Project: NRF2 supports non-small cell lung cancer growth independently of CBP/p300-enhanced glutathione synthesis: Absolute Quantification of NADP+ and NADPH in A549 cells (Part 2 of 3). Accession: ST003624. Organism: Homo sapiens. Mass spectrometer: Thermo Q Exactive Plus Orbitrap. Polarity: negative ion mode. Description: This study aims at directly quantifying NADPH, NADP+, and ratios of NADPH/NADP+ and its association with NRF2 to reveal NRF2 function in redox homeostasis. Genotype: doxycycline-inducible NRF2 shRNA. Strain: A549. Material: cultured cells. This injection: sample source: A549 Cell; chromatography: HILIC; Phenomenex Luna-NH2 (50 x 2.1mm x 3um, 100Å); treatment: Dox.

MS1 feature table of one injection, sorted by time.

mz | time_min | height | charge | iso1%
68.783 | 0.60 | 2.3e5 | - | -
87.009 | 0.60 | 1.9e5 | - | -
444.085 | 0.60 | 1.4e6 | - | -
280.078 | 0.60 | 1.0e6 | - | -
628.023 | 0.60 | 5.2e5 | - | -
376.072 | 0.60 | 4.9e5 | - | -
296.136 | 0.60 | 3.5e5 | - | -
116.973 | 0.60 | 2.2e5 | - | -
690.992 | 0.61 | 8.5e5 | - | -
223.005 | 0.61 | 8.3e5 | - | -
227.202 | 0.61 | 5.0e5 | - | -
141.026 | 0.61 | 1.8e6 | - | -
575.997 | 0.61 | 1.5e6 | - | -
606.076 | 0.61 | 9.5e5 | 1 | 21
668.978 | 0.61 | 9.2e5 | - | -
225.062 | 0.61 | 7.4e5 | - | -
823.011 | 0.61 | 5.5e5 | - | -
223.038 | 0.61 | 4.7e5 | - | -
699.001 | 0.61 | 4.1e5 | - | -
669.480 | 0.61 | 3.1e5 | - | -
773.497 | 0.61 | 2.6e5 | - | -
833.488 | 0.61 | 2.4e5 | - | -
361.069 | 0.61 | 1.6e5 | - | -
524.072 | 0.62 | 1.1e6 | - | -
574.087 | 0.62 | 7.9e5 | - | -
294.069 | 0.62 | 5.7e5 | - | -
688.078 | 0.62 | 5.5e5 | - | -
743.974 | 0.62 | 3.3e5 | - | -
222.062 | 0.62 | 3.3e5 | - | -
450.981 | 0.62 | 3.1e5 | - | -
294.120 | 0.62 | 2.9e5 | - | -
181.014 | 0.62 | 2.5e5 | - | -
344.135 | 0.62 | 2.3e5 | - | -
170.073 | 0.62 | 2.3e5 | - | -
65.015 | 0.62 | 1.7e6 | - | -
410.081 | 0.62 | 1.2e6 | - | -
328.078 | 0.62 | 1.2e6 | - | -
492.085 | 0.62 | 1.1e6 | - | -
180.060 | 0.62 | 5.7e5 | - | -
725.987 | 0.62 | 2.3e5 | - | -
278.062 | 0.63 | 1.5e6 | 1 | 16
360.066 | 0.63 | 1.5e6 | - | -
230.047 | 0.63 | 1.5e6 | - | -
148.044 | 0.63 | 1.2e6 | - | -
312.050 | 0.63 | 5.5e5 | - | -
656.091 | 0.63 | 5.1e5 | - | -
680.957 | 0.63 | 2.3e5 | - | -
304.985 | 0.63 | 2.2e5 | - | -
245.141 | 0.63 | 1.7e5 | - | -
215.139 | 0.63 | 1.4e5 | - | -
285.086 | 0.63 | 7.2e5 | - | -
540.067 | 0.63 | 6.9e5 | - | -
394.054 | 0.63 | 6.1e5 | - | -
182.013 | 0.63 | 6.0e5 | - | -
476.056 | 0.63 | 4.8e5 | - | -
762.961 | 0.63 | 3.5e5 | - | -
770.082 | 0.63 | 3.2e5 | - | -
526.985 | 0.63 | 3.0e5 | - | -
157.037 | 0.63 | 3.0e5 | - | -
307.066 | 0.63 | 1.6e5 | - | -
376.061 | 0.64 | 1.3e6 | - | -
580.060 | 0.64 | 1.2e6 | - | -
203.083 | 0.64 | 1.2e6 | - | -
458.063 | 0.64 | 1.2e6 | - | -
662.063 | 0.64 | 7.2e5 | - | -
622.070 | 0.64 | 4.2e5 | - | -
594.992 | 0.64 | 4.2e5 | - | -
553.992 | 0.64 | 3.4e5 | - | -
704.077 | 0.64 | 3.3e5 | - | -
710.483 | 0.64 | 3.2e5 | - | -
665.123 | 0.64 | 2.9e5 | - | -
268.104 | 0.64 | 2.6e5 | - | -
784.977 | 0.64 | 2.5e5 | - | -
199.170 | 0.64 | 2.2e5 | - | -
561.981 | 0.64 | 2.0e5 | - | -
498.057 | 0.64 | 1.6e6 | 1 | 19
294.057 | 0.64 | 1.3e6 | - | -
326.141 | 0.64 | 7.5e5 | - | -
244.138 | 0.64 | 5.8e5 | - | -
583.121 | 0.64 | 4.2e5 | - | -
653.990 | 0.64 | 2.3e5 | - | -
365.032 | 0.64 | 2.1e5 | - | -
223.053 | 0.64 | 1.8e5 | - | -
419.114 | 0.65 | 7.3e5 | - | -
501.118 | 0.65 | 6.1e5 | - | -
293.177 | 0.65 | 5.6e5 | - | -
744.067 | 0.65 | 4.2e5 | - | -
650.983 | 0.65 | 3.7e5 | - | -
623.984 | 0.65 | 3.6e5 | - | -
198.039 | 0.65 | 2.4e5 | - | -
337.111 | 0.65 | 9.6e5 | - | -
836.977 | 0.65 | 5.5e5 | - | -
566.044 | 0.65 | 4.7e5 | - | -
375.180 | 0.65 | 3.7e5 | - | -
705.986 | 0.65 | 2.7e5 | - | -
514.350 | 0.65 | 1.8e5 | - | -
456.046 | 0.65 | 1.7e5 | - | -
590.968 | 0.66 | 1.7e6 | 1 | 12
157.124 | 0.66 | 1.5e6 | - | -
672.971 | 0.66 | 1.3e6 | 1 | 17
128.005 | 0.66 | 1.3e6 | - | -
634.994 | 0.66 | 1.1e6 | - | -
664.984 | 0.66 | 1.0e6 | - | -
402.037 | 0.66 | 1.0e6 | - | -
194.989 | 0.66 | 8.2e5 | - | -
637.081 | 0.66 | 8.1e5 | - | -
135.971 | 0.66 | 8.1e5 | - | -
484.041 | 0.66 | 7.9e5 | - | -
813.015 | 0.66 | 7.8e5 | - | -
754.973 | 0.66 | 7.7e5 | - | -
716.997 | 0.66 | 5.6e5 | - | -
746.986 | 0.66 | 5.0e5 | - | -
389.116 | 0.66 | 4.8e5 | - | -
471.119 | 0.66 | 4.8e5 | - | -
719.084 | 0.66 | 4.4e5 | - | -
307.112 | 0.66 | 4.0e5 | - | -
699.493 | 0.66 | 3.8e5 | - | -
572.392 | 0.66 | 3.3e5 | - | -
828.990 | 0.66 | 3.2e5 | - | -
511.028 | 0.66 | 3.1e5 | - | -
514.030 | 0.66 | 3.0e5 | - | -
648.048 | 0.66 | 3.0e5 | - | -
538.976 | 0.66 | 2.4e5 | - | -
801.089 | 0.66 | 2.0e5 | - | -
552.992 | 0.66 | 1.8e6 | - | -
360.990 | 0.66 | 1.7e6 | - | -
555.078 | 0.66 | 1.7e6 | 1 | 22
74.025 | 0.66 | 1.7e6 | - | -
528.366 | 0.66 | 1.6e6 | 1 | 33
582.981 | 0.66 | 1.5e6 | - | -
442.993 | 0.66 | 1.5e6 | 1 | 12
524.997 | 0.66 | 1.4e6 | - | -
500.978 | 0.66 | 1.4e6 | 1 | 15
320.034 | 0.66 | 1.1e6 | - | -
508.965 | 0.66 | 1.0e6 | - | -
131.083 | 0.66 | 8.7e5 | - | -
426.962 | 0.66 | 8.3e5 | - | -
168.067 | 0.66 | 4.2e5 | - | -
606.999 | 0.66 | 4.1e5 | - | -
688.945 | 0.66 | 3.7e5 | - | -
93.010 | 0.66 | 3.5e5 | - | -
735.059 | 0.66 | 3.2e5 | - | -
553.123 | 0.66 | 2.9e5 | - | -
610.369 | 0.66 | 2.9e5 | - | -
658.956 | 0.66 | 2.8e5 | - | -
256.092 | 0.66 | 2.6e5 | - | -
432.027 | 0.66 | 2.5e5 | - | -
770.949 | 0.66 | 2.5e5 | - | -
554.992 | 0.66 | 2.4e5 | - | -
740.962 | 0.66 | 2.3e5 | - | -
374.969 | 0.66 | 2.1e5 | - | -
129.056 | 0.67 | 1.7e6 | 1 | 13
278.987 | 0.67 | 1.6e6 | - | -
418.975 | 0.67 | 1.2e6 | - | -
413.054 | 0.67 | 8.2e5 | - | -
571.053 | 0.67 | 7.6e5 | - | -
653.055 | 0.67 | 4.2e5 | - | -
495.057 | 0.67 | 3.9e5 | - | -
541.062 | 0.67 | 3.1e5 | - | -
486.961 | 0.67 | 2.8e5 | - | -
577.060 | 0.67 | 2.5e5 | - | -
238.070 | 0.67 | 2.4e5 | - | -
266.062 | 0.67 | 1.8e5 | - | -
430.069 | 0.67 | 1.6e5 | - | -
112.986 | 0.67 | 8.2e5 | - | -
238.031 | 0.67 | 8.1e5 | - | -
211.059 | 0.67 | 7.4e5 | - | -
148.008 | 0.67 | 4.2e5 | - | -
354.022 | 0.67 | 2.9e5 | - | -
344.073 | 0.67 | 2.5e5 | - | -
568.966 | 0.67 | 2.5e5 | - | -
284.052 | 0.67 | 2.1e5 | - | -
249.047 | 0.68 | 2.0e6 | - | -
167.044 | 0.68 | 1.7e6 | - | -
395.116 | 0.68 | 3.1e5 | - | -
293.063 | 0.68 | 2.7e5 | - | -
464.971 | 0.68 | 2.1e5 | - | -
325.126 | 0.68 | 2.1e5 | - | -
101.072 | 0.68 | 1.8e5 | - | -
180.067 | 0.68 | 1.9e6 | - | -
65.015 | 0.68 | 1.8e6 | - | -
190.016 | 0.68 | 1.8e6 | - | -
243.039 | 0.68 | 1.7e6 | 1 | 7
336.972 | 0.68 | 1.4e6 | - | -
325.042 | 0.68 | 1.2e6 | - | -
489.049 | 0.68 | 1.2e6 | 1 | 18
407.046 | 0.68 | 1.1e6 | - | -
478.988 | 0.68 | 1.1e6 | - | -
396.984 | 0.68 | 9.4e5 | - | -
331.050 | 0.68 | 9.3e5 | - | -
300.010 | 0.68 | 6.6e5 | - | -
377.056 | 0.68 | 6.2e5 | - | -
459.059 | 0.68 | 5.7e5 | - | -
184.059 | 0.68 | 5.4e5 | - | -
272.019 | 0.68 | 4.8e5 | - | -
254.968 | 0.68 | 4.4e5 | - | -
606.943 | 0.68 | 4.3e5 | - | -
385.055 | 0.68 | 4.2e5 | - | -
429.027 | 0.68 | 4.1e5 | - | -
458.967 | 0.68 | 4.0e5 | - | -
346.974 | 0.68 | 3.2e5 | - | -
446.064 | 0.68 | 2.9e5 | - | -
524.940 | 0.68 | 2.7e5 | - | -
549.998 | 0.68 | 2.7e5 | - | -
265.021 | 0.68 | 2.6e5 | - | -
456.973 | 0.68 | 2.5e5 | - | -
475.033 | 0.68 | 2.5e5 | - | -
510.980 | 0.68 | 2.3e5 | - | -
404.959 | 0.68 | 2.3e5 | - | -
477.120 | 0.68 | 2.3e5 | - | -
428.977 | 0.68 | 2.3e5 | - | -
341.155 | 0.68 | 2.2e5 | - | -
549.062 | 0.68 | 2.1e5 | - | -
505.023 | 0.68 | 2.1e5 | - | -
418.011 | 0.68 | 2.0e5 | - | -
399.038 | 0.68 | 1.9e5 | - | -
623.066 | 0.68 | 1.8e5 | - | -
229.044 | 0.68 | 1.7e5 | - | -
197.043 | 0.68 | 1.7e5 | - | -
246.030 | 0.68 | 1.7e5 | - | -
423.020 | 0.68 | 1.7e5 | - | -
313.113 | 0.69 | 1.9e6 | 1 | 12
560.992 | 0.69 | 6.5e5 | - | -
534.023 | 0.69 | 5.4e5 | - | -
376.964 | 0.69 | 3.3e5 | - | -
347.022 | 0.69 | 2.6e5 | - | -
557.036 | 0.69 | 2.5e5 | - | -
281.997 | 0.69 | 2.3e5 | - | -
292.966 | 0.69 | 2.1e5 | - | -
322.956 | 0.69 | 2.0e5 | - | -
82.030 | 0.69 | 1.4e5 | - | -
382.968 | 0.69 | 1.4e5 | - | -
118.051 | 0.70 | 1.7e6 | - | -
452.020 | 0.70 | 9.7e5 | - | -
108.013 | 0.70 | 9.1e5 | - | -
220.996 | 0.70 | 8.1e5 | - | -
303.052 | 0.70 | 5.9e5 | - | -
224.979 | 0.70 | 5.7e5 | - | -
467.994 | 0.70 | 5.0e5 | - | -
282.057 | 0.70 | 4.8e5 | - | -
243.030 | 0.70 | 3.8e5 | - | -
232.014 | 0.70 | 2.5e5 | - | -
125.097 | 0.70 | 2.5e5 | - | -
374.062 | 0.70 | 1.8e5 | - | -
528.327 | 0.70 | 1.8e5 | - | -
540.357 | 0.70 | 1.6e5 | - | -
456.996 | 0.70 | 1.6e5 | - | -
366.055 | 0.70 | 1.5e5 | - | -
119.051 | 0.70 | 1.2e5 | - | -
370.017 | 0.70 | 1.4e6 | - | -
485.313 | 0.70 | 1.2e6 | 1 | 25
284.991 | 0.70 | 8.4e5 | - | -
102.056 | 0.70 | 8.2e5 | - | -
262.070 | 0.70 | 8.1e5 | - | -
128.036 | 0.70 | 6.4e5 | - | -
439.243 | 0.70 | 5.6e5 | - | -
303.988 | 0.70 | 5.5e5 | - | -
385.991 | 0.70 | 4.6e5 | - | -
208.096 | 0.70 | 4.0e5 | - | -
273.128 | 0.70 | 3.7e5 | - | -
467.058 | 0.70 | 3.2e5 | - | -
276.064 | 0.70 | 3.0e5 | - | -
364.061 | 0.70 | 2.8e5 | - | -
540.971 | 0.70 | 2.5e5 | - | -
246.003 | 0.70 | 2.0e5 | - | -
410.009 | 0.70 | 1.9e5 | - | -
432.049 | 0.70 | 1.2e5 | - | -
393.030 | 0.71 | 2.2e5 | - | -
365.223 | 0.71 | 1.9e5 | - | -
65.015 | 0.71 | 1.8e6 | - | -
63.963 | 0.71 | 9.7e5 | - | -
366.994 | 0.71 | 6.3e5 | - | -
468.286 | 0.71 | 4.2e5 | - | -
471.297 | 0.71 | 2.6e5 | - | -
635.358 | 0.71 | 2.5e5 | - | -
187.117 | 0.71 | 2.4e5 | - | -
438.005 | 0.71 | 2.3e5 | - | -
317.034 | 0.71 | 2.0e5 | - | -
567.355 | 0.71 | 1.6e5 | - | -
292.059 | 0.72 | 1.5e6 | - | -
407.281 | 0.72 | 1.3e6 | 1 | 21
191.995 | 0.72 | 1.1e6 | - | -
449.292 | 0.72 | 1.0e6 | - | -
523.329 | 0.72 | 8.0e5 | 1 | 25
433.297 | 0.72 | 7.6e5 | 1 | 22
491.303 | 0.72 | 4.0e5 | - | -
483.297 | 0.72 | 3.9e5 | - | -
525.345 | 0.72 | 3.6e5 | - | -
146.059 | 0.72 | 3.2e5 | - | -
364.239 | 0.72 | 3.0e5 | - | -
283.029 | 0.72 | 2.9e5 | - | -
683.269 | 0.72 | 2.7e5 | - | -
356.002 | 0.72 | 2.2e5 | - | -
142.012 | 0.72 | 2.0e5 | - | -
576.323 | 0.72 | 1.8e5 | - | -
581.334 | 0.72 | 1.7e5 | - | -
321.197 | 0.72 | 1.5e5 | - | -
418.250 | 0.72 | 1.4e5 | - | -
432.265 | 0.72 | 1.4e5 | - | -
238.988 | 0.72 | 1.1e5 | - | -
134.048 | 0.72 | 4.7e5 | - | -
214.049 | 0.72 | 3.5e5 | - | -
124.012 | 0.72 | 3.1e5 | - | -
463.308 | 0.72 | 2.9e5 | - | -
554.372 | 0.72 | 1.8e5 | - | -
537.308 | 0.72 | 1.8e5 | - | -
221.985 | 0.73 | 7.8e5 | - | -
435.276 | 0.73 | 6.6e5 | 1 | 28
467.302 | 0.73 | 5.3e5 | 1 | 23
147.066 | 0.73 | 3.1e5 | - | -
235.031 | 0.73 | 2.7e5 | - | -
480.287 | 0.73 | 2.2e5 | - | -
510.297 | 0.73 | 2.2e5 | - | -
425.292 | 0.73 | 2.0e5 | - | -
442.271 | 0.73 | 2.0e5 | - | -
81.953 | 0.73 | 1.8e5 | - | -
376.239 | 0.73 | 1.6e5 | - | -
431.281 | 0.73 | 1.5e5 | - | -
163.019 | 0.73 | 1.4e5 | - | -
691.385 | 0.73 | 1.3e5 | - | -
465.286 | 0.73 | 1.1e5 | - | -
497.313 | 0.73 | 1.6e6 | 1 | 24
285.101 | 0.73 | 1.5e6 | 1 | 31
207.070 | 0.73 | 1.3e6 | - | -
295.053 | 0.73 | 1.2e6 | - | -
419.281 | 0.73 | 8.5e5 | 1 | 19
539.324 | 0.73 | 7.3e5 | 1 | 29
527.324 | 0.73 | 7.1e5 | - | -
509.313 | 0.73 | 7.1e5 | 1 | 23
513.309 | 0.73 | 5.1e5 | - | -
227.101 | 0.73 | 4.4e5 | - | -
174.060 | 0.73 | 4.2e5 | - | -
494.302 | 0.73 | 3.9e5 | - | -
495.298 | 0.73 | 3.7e5 | - | -
176.000 | 0.73 | 3.0e5 | - | -
475.308 | 0.73 | 3.0e5 | - | -
278.043 | 0.73 | 2.9e5 | - | -
541.339 | 0.73 | 2.9e5 | - | -
447.276 | 0.73 | 2.8e5 | - | -
242.076 | 0.73 | 2.6e5 | - | -
496.282 | 0.73 | 2.6e5 | - | -
145.068 | 0.73 | 2.5e5 | - | -
211.065 | 0.73 | 2.4e5 | - | -
164.000 | 0.73 | 2.3e5 | - | -
253.075 | 0.73 | 2.3e5 | - | -
599.382 | 0.73 | 2.0e5 | - | -
350.045 | 0.73 | 2.0e5 | - | -
265.048 | 0.73 | 1.9e5 | - | -
156.985 | 0.73 | 1.9e5 | - | -
493.319 | 0.73 | 1.8e5 | - | -
343.224 | 0.73 | 1.8e5 | - | -
555.355 | 0.73 | 1.5e5 | - | -
541.303 | 0.73 | 1.3e5 | - | -
160.977 | 0.73 | 1.2e5 | - | -
553.340 | 0.74 | 5.1e5 | - | -
299.098 | 0.74 | 5.0e5 | - | -
172.023 | 0.74 | 3.0e5 | - | -
453.287 | 0.74 | 2.8e5 | - | -
551.325 | 0.74 | 2.7e5 | - | -
450.294 | 0.74 | 2.6e5 | - | -
567.319 | 0.74 | 2.4e5 | - | -
479.303 | 0.74 | 2.4e5 | - | -
257.047 | 0.74 | 2.2e5 | - | -
597.379 | 0.74 | 2.0e5 | - | -
207.969 | 0.74 | 2.0e5 | - | -
192.070 | 0.74 | 1.4e5 | - | -
494.949 | 0.74 | 1.2e5 | - | -
119.055 | 0.74 | 1.1e5 | - | -
479.991 | 0.74 | 1.1e5 | - | -
127.052 | 0.74 | 1.5e6 | - | -
186.039 | 0.74 | 1.4e6 | - | -
193.054 | 0.74 | 1.1e6 | - | -
145.098 | 0.74 | 1.1e6 | - | -
176.043 | 0.74 | 7.2e5 | - | -
525.309 | 0.74 | 5.3e5 | - | -
125.007 | 0.74 | 4.1e5 | - | -
477.287 | 0.74 | 3.9e5 | - | -
537.344 | 0.74 | 3.4e5 | - | -
569.335 | 0.74 | 2.9e5 | - | -
268.042 | 0.74 | 2.7e5 | - | -
145.056 | 0.74 | 2.4e5 | - | -
286.978 | 0.74 | 2.1e5 | - | -
311.027 | 0.74 | 2.1e5 | - | -
463.272 | 0.74 | 2.1e5 | - | -
322.113 | 0.74 | 2.0e5 | - | -
217.101 | 0.74 | 2.0e5 | - | -
507.297 | 0.74 | 1.8e5 | - | -
499.293 | 0.74 | 1.8e5 | - | -
481.318 | 0.74 | 1.7e5 | - | -
320.165 | 0.74 | 1.3e5 | - | -
251.032 | 0.74 | 1.2e5 | - | -
291.102 | 0.74 | 1.2e5 | - | -
83.025 | 0.75 | 9.8e5 | - | -
236.066 | 0.75 | 7.8e5 | - | -
114.020 | 0.75 | 5.1e5 | - | -
199.034 | 0.75 | 4.8e5 | - | -
461.292 | 0.75 | 4.6e5 | - | -
229.024 | 0.75 | 3.8e5 | - | -
119.017 | 0.75 | 3.7e5 | - | -
357.134 | 0.75 | 3.4e5 | - | -
